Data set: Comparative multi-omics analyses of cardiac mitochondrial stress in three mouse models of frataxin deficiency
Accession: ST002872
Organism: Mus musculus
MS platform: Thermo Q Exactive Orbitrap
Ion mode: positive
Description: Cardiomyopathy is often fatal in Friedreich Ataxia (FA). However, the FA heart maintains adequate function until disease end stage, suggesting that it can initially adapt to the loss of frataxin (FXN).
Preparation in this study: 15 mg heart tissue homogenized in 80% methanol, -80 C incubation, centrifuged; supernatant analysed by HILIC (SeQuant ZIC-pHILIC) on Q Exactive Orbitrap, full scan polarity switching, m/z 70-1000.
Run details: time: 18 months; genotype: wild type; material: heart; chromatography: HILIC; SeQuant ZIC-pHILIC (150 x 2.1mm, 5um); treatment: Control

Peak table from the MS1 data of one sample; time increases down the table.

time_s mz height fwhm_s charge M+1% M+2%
469 270.147 3.1e4 26 - - -
469 276.025 3.1e4 12 - - -
469 148.133 3.0e4 18 - - -
470 194.022 1.9e5 12 - - -
470 104.053 1.8e5 10 - - -
470 250.050 1.1e5 12 - - -
470 367.143 3.4e4 12 - - -
470 343.060 2.8e4 8 - - -
472 220.118 2.5e5 10 1 10 -
472 262.176 1.1e5 10 - - -
472 254.030 1.1e5 12 1 19 20
472 232.048 1.0e5 12 - - -
472 336.033 4.8e4 12 - - -
472 151.058 4.6e4 9 - - -
472 262.068 3.5e4 12 - - -
472 234.014 3.3e4 13 - - -
472 295.057 2.7e4 8 - - -
473 148.042 9.4e4 13 - - -
473 188.128 6.7e4 18 - - -
473 298.164 2.6e4 13 - - -
474 174.038 1.4e5 14 - - -
474 223.996 1.1e5 10 - - -
474 202.014 7.4e4 10 - - -
474 134.117 4.0e4 19 - - -
474 160.108 2.9e4 25 - - -
474 123.079 2.8e4 62 - - -
474 158.117 2.7e4 23 - - -
476 224.113 1.3e5 17 1 11 -
476 190.012 3.9e4 12 - - -
477 180.105 1.1e5 58 - - -
478 152.057 1.1e5 13 - - -
478 165.113 6.0e4 87 - - -
478 148.060 5.2e4 9 - - -
479 74.096 3.9e5 74 - - -
479 173.128 3.3e4 19 - - -
479 120.102 2.7e4 18 - - -
481 168.065 3.2e4 24 - - -
481 96.064 3.1e4 75 - - -
482 221.111 3.0e5 5 1 14 -
482 166.107 1.6e5 12 - - -
482 239.102 8.8e4 6 - - -
482 132.077 8.0e4 43 - - -
482 268.103 6.2e4 5 - - -
482 203.102 5.6e4 9 - - -
482 198.209 4.4e4 8 - - -
482 224.083 2.8e4 60 - - -
483 129.102 1.7e5 10 - - -
483 146.980 5.8e4 74 - - -
485 160.133 1.7e5 14 1 8 -
485 277.014 1.0e5 18 1 15 16
485 188.054 5.2e4 13 - - -
485 195.011 4.2e4 18 - - -
485 166.072 3.7e4 13 - - -
485 235.004 3.6e4 14 - - -
485 426.099 3.6e4 10 - - -
485 357.249 3.4e4 19 - - -
485 228.083 3.2e4 6 - - -
485 217.006 2.7e4 15 - - -
486 243.060 1.0e5 11 - - -
486 205.104 5.0e4 10 - - -
486 198.123 4.6e4 13 - - -
486 359.017 3.5e4 18 - - -
486 89.071 3.1e4 79 - - -
487 236.037 1.7e5 18 1 11 13
487 217.118 7.2e4 11 - - -
487 307.024 5.1e4 14 - - -
487 330.059 3.3e4 10 - - -
488 88.076 3.5e5 14 1 4 -
488 187.107 3.1e5 11 1 9 -
488 148.097 2.0e5 23 1 6 -
488 339.132 3.6e4 9 - - -
488 235.092 2.9e4 11 - - -
490 144.982 1.3e5 81 - - -
490 194.084 7.9e4 83 - - -
490 273.048 6.0e4 11 - - -
490 276.126 3.9e4 11 - - -
490 400.243 2.6e4 32 - - -
491 257.074 3.0e5 10 1 8 -
491 144.102 7.0e4 14 - - -
491 239.138 5.4e4 50 - - -
491 224.128 4.2e4 18 - - -
491 305.162 4.1e4 11 - - -
491 362.085 3.2e4 10 - - -
492 112.087 2.5e5 47 1 6 -
492 135.003 1.4e5 16 - - -
492 213.123 1.4e5 45 1 14 -
492 190.107 1.2e5 26 1 10 -
492 176.139 9.7e4 13 - - -
492 234.133 3.6e4 11 - - -
492 92.070 2.7e4 20 - - -
493 194.117 4.6e5 37 - - -
493 182.117 4.4e5 43 1 11 -
493 246.094 3.8e5 11 1 6 -
493 224.113 1.1e5 11 - - -
493 155.081 5.9e4 41 - - -
493 172.133 4.3e4 19 - - -
493 261.120 2.9e4 31 - - -
495 146.165 9.0e4 67 - - -
495 117.066 3.6e4 48 - - -
495 109.076 3.5e4 67 - - -
495 253.129 2.8e4 19 - - -
496 103.086 1.2e5 47 - - -
496 393.297 4.1e4 26 - - -
496 131.081 4.0e4 69 - - -
496 262.091 2.8e4 11 - - -
496 127.050 2.8e4 83 - - -
497 206.046 1.8e5 10 - - -
497 228.027 9.7e4 10 - - -
497 249.082 9.1e4 10 - - -
497 271.063 5.1e4 9 - - -
497 228.098 3.2e4 6 - - -
497 292.035 3.1e4 65 - - -
497 156.077 2.9e4 37 - - -
497 128.082 2.8e4 48 - - -
498 192.123 2.8e5 10 - - -
498 219.134 1.1e5 9 - - -
498 94.065 9.5e4 20 - - -
500 215.139 1.8e5 11 1 10 -
500 152.070 1.2e5 14 - - -
500 113.071 7.6e4 55 - - -
500 86.060 7.5e4 76 - - -
500 119.016 6.0e4 8 - - -
500 88.050 2.7e4 45 - - -
500 141.102 2.7e4 55 - - -
500 244.053 2.7e4 10 - - -
501 162.050 1.7e5 10 - - -
501 263.085 1.6e5 11 1 13 16
501 116.065 8.0e4 5 - - -
501 304.061 7.9e4 13 - - -
501 159.113 7.3e4 23 - - -
501 119.083 5.5e4 10 - - -
501 361.119 4.2e4 8 - - -
501 362.228 2.9e4 13 - - -
501 317.155 2.9e4 8 - - -
502 277.089 2.2e5 9 1 12 -
502 241.103 1.6e5 11 1 13 14
502 405.199 4.7e4 24 - - -
502 231.134 4.7e4 32 - - -
502 247.093 4.0e4 15 - - -
502 156.102 2.6e4 13 - - -
503 192.074 1.6e5 9 - - -
503 118.082 9.0e4 10 - - -
503 157.133 4.3e4 80 - - -
503 168.077 3.9e4 15 - - -
503 359.228 3.8e4 10 - - -
503 134.117 3.6e4 18 - - -
503 337.121 3.3e4 5 - - -
503 214.056 3.3e4 10 - - -
503 126.102 3.0e4 45 - - -
505 250.051 1.6e5 16 - - -
505 117.067 8.9e4 10 - - -
505 392.163 3.5e4 4 - - -
505 171.089 3.1e4 9 - - -
505 394.179 3.1e4 6 - - -
506 205.118 4.1e5 10 1 10 -
506 70.065 3.5e5 10 - - -
506 322.054 2.5e5 9 1 9 -
506 327.158 7.7e4 9 - - -
506 157.097 7.5e4 13 - - -
506 227.100 5.0e4 8 - - -
506 220.043 4.4e4 9 - - -
506 347.106 3.6e4 11 - - -
506 359.103 2.8e4 6 - - -
507 284.098 3.4e5 12 1 11 -
507 152.056 3.1e5 11 - - -
507 299.118 2.9e5 10 1 8 -
507 239.087 1.6e5 10 1 14 17
507 186.087 1.6e5 9 - - -
507 261.069 8.9e4 10 - - -
507 302.045 6.0e4 10 - - -
507 170.081 4.6e4 9 - - -
507 245.012 4.4e4 8 - - -
507 328.062 3.3e4 9 - - -
507 198.087 2.9e4 10 - - -
508 174.149 3.0e5 10 1 11 -
508 161.092 5.4e4 10 - - -
508 147.117 4.3e4 16 - - -
508 168.063 3.4e4 6 - - -
510 136.062 4.1e5 37 1 9 -
510 148.114 1.6e5 12 1 14 -
510 241.079 1.1e5 10 - - -
510 164.067 5.8e4 32 - - -
510 186.073 4.4e4 10 - - -
510 149.071 3.2e4 77 - - -
511 104.110 2.3e5 11 - - -
511 219.097 1.4e5 10 - - -
511 104.111 8.8e4 12 - - -
511 104.112 4.6e4 15 - - -
511 116.107 3.8e4 26 - - -
511 263.061 3.6e4 9 - - -
511 102.066 3.0e4 87 - - -
512 124.076 2.1e5 11 1 10 -
512 105.104 1.4e5 12 - - -
512 147.047 1.2e5 12 - - -
512 148.993 9.1e4 17 - - -
512 164.092 8.8e4 11 - - -
512 192.944 6.4e4 12 - - -
512 123.941 3.5e4 16 - - -
512 200.023 3.2e4 81 - - -
512 104.114 3.1e4 9 - - -
